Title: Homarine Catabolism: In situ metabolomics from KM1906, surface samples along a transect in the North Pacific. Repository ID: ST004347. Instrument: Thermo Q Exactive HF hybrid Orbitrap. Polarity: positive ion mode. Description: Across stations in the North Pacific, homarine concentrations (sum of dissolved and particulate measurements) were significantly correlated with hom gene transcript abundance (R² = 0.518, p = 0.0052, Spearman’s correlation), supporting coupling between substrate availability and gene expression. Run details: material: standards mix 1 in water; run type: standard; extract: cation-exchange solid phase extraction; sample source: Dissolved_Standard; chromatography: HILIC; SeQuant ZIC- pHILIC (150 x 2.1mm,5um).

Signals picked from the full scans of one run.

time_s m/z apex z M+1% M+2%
749 60.067 2.4e4 - - -
750 346.082 2.6e4 - - -
750 162.113 2.5e4 - - -
750 84.081 2.5e4 - - -
750 198.017 2.4e4 - - -
751 224.946 4.8e4 - - -
751 335.977 3.4e4 - - -
752 156.102 2.5e4 - - -
752 331.909 2.4e4 - - -
753 233.987 7.8e4 - - -
753 284.197 2.6e4 - - -
753 183.993 2.5e4 - - -
754 355.369 2.5e4 - - -
755 60.058 1.0e5 - - -
755 89.069 8.2e4 - - -
755 112.076 2.6e4 - - -
755 271.943 2.6e4 - - -
755 92.071 2.5e4 - - -
756 192.961 3.7e4 - - -
756 369.865 3.3e4 - - -
756 257.965 2.6e4 - - -
756 127.112 2.4e4 - - -
757 137.096 3.1e4 - - -
757 311.295 3.0e4 - - -
757 96.081 2.4e4 - - -
759 113.060 2.7e4 - - -
759 245.195 2.4e4 - - -
760 172.975 2.7e4 - - -
760 230.065 2.6e4 - - -
760 142.004 2.4e4 - - -
761 144.928 3.8e4 - - -
761 180.102 2.6e4 - - -
763 216.196 2.8e4 - - -
763 170.022 2.6e4 - - -
764 294.207 2.5e4 - - -
764 295.102 4.2e4 - - -
764 211.095 3.9e4 - - -
764 279.232 2.7e4 - - -
764 115.051 2.6e4 - - -
764 213.160 2.5e4 - - -
764 267.232 2.4e4 - - -
765 316.189 3.1e4 - - -
765 680.482 2.9e4 - - -
765 142.086 2.8e4 - - -
765 131.118 2.8e4 - - -
765 89.035 2.7e4 - - -
766 136.076 3.1e4 - - -
766 383.400 2.9e4 - - -
766 284.099 2.5e4 - - -
767 163.019 6.2e4 - - -
767 170.118 2.6e4 - - -
768 250.051 3.4e4 - - -
768 166.087 2.5e4 - - -
769 185.001 3.2e4 - - -
769 198.149 2.7e4 - - -
769 284.295 2.5e4 - - -
770 60.058 9.7e4 - - -
770 108.081 2.5e4 - - -
771 200.975 4.7e4 - - -
771 120.056 2.8e4 - - -
771 230.065 2.7e4 - - -
771 227.089 2.5e4 - - -
772 267.046 7.9e4 - - -
772 248.983 7.1e4 - - -
773 261.037 6.8e4 - - -
773 292.947 3.5e4 - - -
774 305.001 9.3e4 - - -
774 207.006 5.9e4 - - -
774 198.996 5.5e4 - - -
774 177.014 3.2e4 - - -
774 382.979 2.7e4 - - -
774 355.369 2.6e4 - - -
774 227.255 2.5e4 - - -
775 360.997 8.4e4 - - -
775 278.064 7.8e4 - - -
775 195.024 7.2e4 - - -
775 72.045 4.6e4 - - -
775 225.016 3.6e4 - - -
776 214.969 1.1e5 - - -
776 288.975 6.6e4 - - -
776 289.027 4.4e4 - - -
776 81.034 3.8e4 - - -
777 284.023 2.8e4 - - -
778 60.058 1.1e5 - - -
778 192.988 7.9e4 - - -
778 236.951 3.2e4 - - -
778 206.043 2.5e4 - - -
779 188.032 6.8e4 - - -
779 189.016 3.4e4 - - -
779 396.395 3.2e4 - - -
779 288.254 2.8e4 - - -
779 173.118 2.5e4 - - -
779 147.080 2.5e4 - - -
779 87.092 2.5e4 - - -
779 340.349 2.4e4 - - -
779 176.962 2.6e4 - - -
780 360.151 4.4e4 - - -
781 164.092 2.7e4 - - -
781 159.065 2.4e4 - - -
782 165.091 2.8e4 - - -
